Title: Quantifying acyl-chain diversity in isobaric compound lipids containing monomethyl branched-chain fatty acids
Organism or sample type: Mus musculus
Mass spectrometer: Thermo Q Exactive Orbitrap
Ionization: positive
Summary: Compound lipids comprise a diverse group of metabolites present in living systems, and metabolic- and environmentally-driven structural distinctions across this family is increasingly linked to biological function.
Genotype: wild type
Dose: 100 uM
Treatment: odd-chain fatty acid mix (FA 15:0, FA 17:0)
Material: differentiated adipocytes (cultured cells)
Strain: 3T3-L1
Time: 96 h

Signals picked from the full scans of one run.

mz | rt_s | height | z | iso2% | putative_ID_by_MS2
810.5996 | 1192 | 4.2e7 | 1 | 14 | C46H84NO8P [M+H]+
736.5417 | 1192 | 2.3e7 | 1 | 15 |
680.4794 | 1192 | 1.6e7 | 1 | 11 |
754.5731 | 1192 | 1.2e7 | 1 | - | C43H81NO7P+
780.5896 | 1192 | 5.3e6 | 1 | - |
327.0775 | 1192 | 4.4e6 | 1 | - |
834.5996 | 1193 | 5.9e7 | 1 | 18 | C48H85NO8P+
730.5376 | 1193 | 3.8e7 | 1 | 14 | C40H77NO8P+
563.5029 | 1193 | 4.7e6 | 1 | - |
754.5375 | 1195 | 7.2e7 | 1 | 13 | C42H77NO8P+
724.5269 | 1196 | 1.2e8 | 1 | 11 | C41H75NO7P+
674.5109 | 1196 | 3.8e7 | 1 | 9 |
700.5268 | 1196 | 1.2e7 | 1 | 10 | C39H75NO7P+
750.5431 | 1196 | 7.1e7 | 1 | 12 |
780.5524 | 1196 | 7.3e6 | 1 | - | C44H79NO8P+
719.6056 | 1196 | 6.1e6 | 1 | 11 | SM 35:0;O2, C40H83N2O6P [M+H]+
734.5685 | 1197 | 2.1e8 | 1 | 11 |
776.5569 | 1198 | 5.5e6 | 1 | 16 | C45H79NO7P+
1494.1457 | 1199 | 6.9e6 | 1 | 43 |
704.5576 | 1200 | 2.2e7 | 1 | - | PC O-31:1, C39H78NO7P [M+H]+
798.5987 | 1201 | 1.5e7 | 1 | 14 | C45H85NO8P+
786.5990 | 1202 | 2.1e8 | 1 | 13 | C44H85NO8P+
1546.1767 | 1202 | 1.3e7 | 1 | 46 |
782.5655 | 1202 | 9.2e6 | 1 | - | C42H82NNaO8P+
582.5082 | 1202 | 6.7e6 | 1 | - | DG 32:2, C35H64O5 [M+NH4]+
760.5842 | 1203 | 1.1e9 | 1 | 12 | C42H82NO8P [M+H]+
1520.1614 | 1203 | 3.9e7 | 1 | 46 |
731.6055 | 1203 | 3.6e7 | 1 | 11 | SM 36:1;O2, C41H83N2O6P [M+H]+
730.5737 | 1203 | 1.5e7 | 1 | - | C41H81NO7P+
760.5275 | 1205 | 1.1e7 | 1 | 8 |
810.5992 | 1207 | 1.1e8 | 1 | 16 | C46H84NO8P [M+H]+
792.5523 | 1207 | 2.8e7 | 1 | 16 | PE 40:6, C45H78NO8P [M+H]+
742.5374 | 1207 | 1.1e7 | 1 | - | C41H77NO8P+
1570.1766 | 1207 | 5.9e6 | 1 | 48 |
768.5519 | 1207 | 5.5e6 | 1 | - |
836.6147 | 1208 | 1.4e7 | 1 | 16 |
706.5734 | 1208 | 1.3e7 | 1 | 12 | PC O-31:0, C39H80NO7P [M+H]+
762.5430 | 1208 | 6.8e6 | 1 | 11 |
794.6274 | 1209 | 1.1e7 | 1 | - |
712.5264 | 1209 | 1.0e7 | 1 | 13 | C40H75NO7P+
738.5423 | 1209 | 5.7e6 | 1 | - | C42H77NO7P+
732.5879 | 1210 | 1.9e7 | 1 | 12 | PC O-33:1, C41H82NO7P [M+H]+
520.5081 | 1210 | 1.1e7 | 1 | 8 | Cer 34:1;O2, C34H67NO3 [M+H-H2O]+
538.5187 | 1210 | 6.6e6 | 1 | 7 | Cer 34:1;O2, C34H67NO3 [M+H]+
757.6215 | 1213 | 6.7e6 | 1 | 7 | SM 38:2;O2, C43H85N2O6P [M+H]+
824.6151 | 1214 | 4.6e6 | 1 | 16 | C47H86NO8P [M+H]+
750.5422 | 1215 | 8.4e6 | 1 | - | C43H77NO7P+
744.5532 | 1216 | 3.0e7 | 1 | 13 |
768.5881 | 1216 | 1.9e7 | 1 | - | PC O-36:4, C44H82NO7P [M+H]+
798.5993 | 1217 | 5.9e7 | 1 | - | C45H85NO8P+
718.5375 | 1218 | 1.0e8 | 1 | 11 | PE 34:1, C39H76NO8P [M+H]+
794.6035 | 1218 | 9.5e6 | 1 | - | C46H84NO7P [M+H]+
577.5182 | 1218 | 4.4e6 | 1 | 9 | C37H69O4+
768.5536 | 1220 | 1.1e8 | 1 | 13 |
688.5267 | 1220 | 1.5e7 | 1 | 10 | C38H75NO7P+
738.5425 | 1221 | 2.3e7 | 1 | 12 | C42H77NO7P+
714.5426 | 1221 | 4.5e6 | 1 | 10 | C40H76NO7P [M+H]+
794.5682 | 1221 | 9.6e6 | 1 | - | C45H81NO8P+
764.5576 | 1222 | 6.5e6 | 1 | - |
748.5842 | 1223 | 9.3e7 | 1 | 12 | PC 33:0, C41H82NO8P [M+H]+
800.6142 | 1223 | 2.1e7 | 1 | 14 | C45H86NO8P [M+H]+
796.6198 | 1223 | 4.4e6 | 1 | - |
718.5734 | 1225 | 1.9e7 | 1 | - | PC O-32:1, C40H80NO7P [M+H]+
774.5999 | 1226 | 6.1e8 | 1 | 13 |
812.6149 | 1226 | 2.8e7 | 1 | 14 | PC 38:3, C46H86NO8P [M+H]+
1548.1933 | 1226 | 1.6e7 | 1 | 47 |
744.5895 | 1227 | 3.0e7 | 1 | - |
796.5814 | 1227 | 1.2e7 | 1 | - |
770.6055 | 1227 | 8.0e6 | 1 | - |
756.5529 | 1230 | 1.7e7 | 1 | 12 | C42H79NO8P+
794.6044 | 1230 | 4.5e6 | 1 | - |
745.6219 | 1230 | 4.3e6 | - | - |
746.6043 | 1231 | 3.3e7 | 1 | 11 |
726.5423 | 1231 | 3.1e7 | 1 | 13 |
752.5579 | 1231 | 1.9e7 | 1 | 12 |
720.5893 | 1232 | 1.1e7 | 1 | 11 | PC O-32:0, C40H82NO7P [M+H]+
776.5579 | 1232 | 5.6e6 | 1 | - | C45H79NO7P+
537.5348 | 1233 | 9.9e7 | 1 | 7 |
638.6550 | 1233 | 5.2e7 | 1 | 10 |
624.6394 | 1233 | 4.0e7 | 1 | 9 |
610.6238 | 1233 | 1.0e7 | 1 | 9 | C38H80N3O2+
582.5928 | 1233 | 8.0e6 | 1 | 10 |
624.5195 | 1234 | 1.2e7 | 1 | 11 |
413.2656 | 1236 | 4.9e6 | 1 | 4 |
838.6312 | 1237 | 5.6e6 | 1 | 17 |
812.6156 | 1239 | 6.4e7 | 1 | - | PC 38:3, C46H86NO8P [M+H]+
732.5533 | 1239 | 5.8e7 | 1 | 11 | C40H79NO8P+
770.5686 | 1239 | 5.2e6 | 1 | - | C43H81NO8P+
702.5425 | 1243 | 2.9e7 | 1 | 10 | C39H77NO7P+
728.5582 | 1243 | 1.3e7 | 1 | 12 | C41H79NO7P+
814.6283 | 1244 | 9.8e6 | 1 | 14 | PC 38:2, C46H88NO8P [M+H]+
752.5580 | 1245 | 2.3e7 | 1 | - |
762.5998 | 1245 | 3.8e7 | 1 | 12 | PC 34:0, C42H84NO8P [M+H]+
788.6157 | 1248 | 5.6e8 | 1 | 13 | C44H87NO8P+
1576.2241 | 1248 | 1.6e7 | 1 | 48 |
785.6540 | 1249 | 5.5e6 | 1 | 13 | C45H90N2O6P+
796.5830 | 1249 | 4.7e6 | 1 | 13 |
810.5967 | 1250 | 2.0e7 | 1 | - | C44H86NNaO8P+
584.5240 | 1251 | 1.3e7 | 1 | 9 | DG 32:1, C35H66O5 [M+NH4]+
549.4869 | 1251 | 6.7e6 | 1 | 8 | C35H66O5 [M+H-H2O]+
311.2574 | 1251 | 4.8e6 | 1 | - | C19H35O3+
770.5688 | 1252 | 2.7e7 | 1 | 14 | PE 38:3, C43H80NO8P [M+H]+
610.5397 | 1252 | 1.1e7 | 1 | 10 |
759.6369 | 1252 | 1.2e7 | 1 | 12 | SM 38:1;O2, C43H87N2O6P [M+H]+
589.4795 | 1252 | 5.0e6 | 1 | 9 |
740.5581 | 1254 | 9.1e6 | 1 | 13 |
811.6675 | 1255 | 2.9e7 | 1 | 15 |
833.6494 | 1255 | 4.8e6 | 1 | 18 |
638.5348 | 1257 | 1.2e7 | 1 | 21 | C38H72NO6+
612.5193 | 1257 | 1.0e7 | 1 | 10 |
768.5508 | 1260 | 4.5e6 | 1 | - |
746.5689 | 1261 | 4.5e7 | 1 | 12 |
785.6523 | 1261 | 1.8e7 | 1 | 13 | C45H90N2O6P+
754.5735 | 1263 | 6.3e6 | 1 | - | C43H81NO7P+
436.3415 | 1264 | 1.1e7 | 1 | - |
464.3729 | 1264 | 5.6e6 | 1 | - | C28H50NO4+
716.5583 | 1265 | 7.6e6 | 1 | - | C40H78NO7P [M+H]+
802.6314 | 1270 | 1.1e7 | 1 | 16 | C45H89NO8P+
799.6685 | 1270 | 9.9e6 | 1 | 14 | SM 41:2;O2, C46H91N2O6P [M+H]+
603.4953 | 1272 | 6.6e6 | 1 | 9 |
652.5506 | 1273 | 3.4e7 | 1 | - | C39H74NO6+
680.5819 | 1273 | 6.9e6 | 1 | - |
657.5056 | 1273 | 6.2e6 | 1 | 10 |
598.5401 | 1273 | 6.1e6 | 1 | 7 | DG 33:1, C36H68O5 [M+NH4]+
754.5738 | 1275 | 8.1e6 | 1 | - | C43H81NO7P+
738.6234 | 1278 | 5.3e6 | 1 | 16 | C44H84NO7+
654.5635 | 1279 | 6.0e6 | 1 | 10 |
600.5191 | 1279 | 5.2e6 | 1 | 8 | C35H66O6 [M+NH4]+
631.4900 | 1279 | 5.1e6 | 1 | 9 |
626.5348 | 1280 | 3.4e7 | 1 | 10 |
587.5478 | 1281 | 7.6e6 | 1 | 8 |
565.5661 | 1282 | 1.1e8 | 1 | 8 |
666.6862 | 1282 | 6.0e7 | 1 | 11 |
652.6707 | 1282 | 4.1e7 | 1 | 10 |
638.6551 | 1282 | 9.4e6 | 1 | 10 |
610.6241 | 1282 | 8.4e6 | 1 | 9 | C38H80N3O2+
799.6679 | 1284 | 7.5e6 | 1 | 16 | SM 41:2;O2, C46H91N2O6P [M+H]+
730.5737 | 1285 | 5.4e6 | 1 | - | C41H81NO7P+
813.6839 | 1289 | 5.0e7 | 1 | 14 | SM 42:2;O2, C47H93N2O6P [M+H]+
835.6656 | 1289 | 1.3e7 | 1 | 14 | C47H93N2NaO6P+
591.4953 | 1293 | 4.9e6 | 1 | 8 |
612.5555 | 1294 | 1.2e7 | 1 | 9 | DG 34:1, C37H70O5 [M+NH4]+
617.5107 | 1294 | 9.0e6 | 1 | 9 |
313.2731 | 1294 | 5.0e6 | 1 | - | C19H37O3+
662.5710 | 1294 | 5.0e6 | 1 | 11 |
638.5712 | 1294 | 4.6e6 | 1 | 18 |
666.5660 | 1295 | 1.7e7 | 1 | - | C40H76NO6+
787.6679 | 1296 | 1.9e7 | 1 | 13 |
809.6505 | 1296 | 4.4e6 | 1 | 13 |
832.6628 | 1299 | 4.8e6 | 1 | 16 |
640.5504 | 1300 | 2.9e7 | 1 | 11 | C38H74NO6+
668.5805 | 1300 | 5.3e6 | 1 | 14 |
614.5348 | 1301 | 7.3e6 | 1 | 11 |
813.6837 | 1304 | 1.7e7 | 1 | 21 | SM 42:2;O2, C47H93N2O6P [M+H]+
806.6477 | 1305 | 5.3e6 | 1 | 14 |
784.6653 | 1305 | 4.5e6 | 1 | 15 | HexCer 40:1;O2, C46H89NO8 [M+H]+
628.6021 | 1305 | 5.1e6 | 1 | 10 | C42H78NO2+
646.6127 | 1305 | 4.6e6 | 1 | 11 | C42H79NO3 [M+H]+
413.2656 | 1310 | 9.4e6 | 1 | 4 |
680.5815 | 1315 | 3.5e7 | 1 | - |
685.5365 | 1315 | 5.8e6 | 1 | 12 |
708.6130 | 1315 | 4.9e6 | 1 | - |
654.5662 | 1316 | 8.8e7 | 1 | 11 | C39H72O6 [M+NH4]+
682.5956 | 1316 | 1.3e7 | 1 | 11 |
659.5210 | 1316 | 1.2e7 | 1 | 10 |
801.6837 | 1316 | 9.4e6 | 1 | 12 |
710.6280 | 1316 | 5.1e6 | 1 | 14 |
740.6387 | 1316 | 4.3e6 | 1 | 12 | C44H86NO7+
628.5504 | 1322 | 1.4e7 | 1 | 9 | C37H70O6 [M+NH4]+
593.5974 | 1324 | 4.9e7 | 1 | 9 |
694.7174 | 1324 | 3.0e7 | 1 | 12 |
680.7019 | 1324 | 1.9e7 | 1 | 11 |
647.4582 | 1324 | 1.1e7 | 1 | 10 |
820.6631 | 1324 | 4.5e6 | 1 | 23 |
694.5975 | 1334 | 9.5e6 | 1 | - | C42H80NO6+
668.5818 | 1335 | 3.4e7 | 1 | 13 | TG 37:1, C40H74O6 [M+NH4]+
815.6996 | 1335 | 1.8e7 | 1 | 14 | SM 42:1;O2, C47H95N2O6P [M+H]+
696.6124 | 1335 | 5.6e6 | 1 | 20 |
673.5368 | 1335 | 5.1e6 | 1 | 10 |
837.6813 | 1335 | 4.9e6 | 1 | 14 |
642.5662 | 1336 | 1.3e7 | 1 | 9 | C38H72O6 [M+NH4]+
630.6178 | 1338 | 5.5e6 | 1 | - | Cer 42:2;O2, C42H81NO3 [M+H-H2O]+
648.6283 | 1338 | 5.0e6 | 1 | 12 | Cer 42:2;O2, C42H81NO3 [M+H]+
708.6131 | 1339 | 1.2e7 | 1 | - | TG 40:2, C43H78O6 [M+NH4]+
834.6790 | 1342 | 7.5e6 | 1 | 15 |
812.6967 | 1342 | 6.6e6 | 1 | 16 | HexCer 42:1;O2, C48H93NO8 [M+H]+
734.6289 | 1346 | 6.0e6 | 1 | - | TG 42:3, C45H80O6 [M+NH4]+
630.6178 | 1352 | 5.2e6 | 1 | 11 | C42H80NO2+
648.6285 | 1352 | 5.0e6 | 1 | 13 |
710.6279 | 1354 | 6.9e6 | 1 | - |
682.5975 | 1355 | 5.3e7 | 1 | 15 |
687.5524 | 1355 | 7.1e6 | 1 | 12 | C41H76O6 [M+Na]+
656.5818 | 1356 | 3.3e7 | 1 | 11 | TG 36:0, C39H74O6 [M+NH4]+
722.6287 | 1357 | 1.5e7 | 1 | 27 | TG 41:2, C44H80O6 [M+NH4]+
696.6131 | 1364 | 1.5e7 | 1 | - | TG 39:1, C42H78O6 [M+NH4]+
748.6444 | 1364 | 5.7e6 | 1 | - | TG 43:3, C46H82O6 [M+NH4]+
670.5975 | 1370 | 5.0e6 | - | - | TG 37:0, C40H76O6 [M+NH4]+
741.5993 | 1373 | 6.6e6 | 1 | 13 |
736.6443 | 1374 | 3.8e7 | 1 | 17 |
764.6719 | 1374 | 5.2e6 | 1 | - |
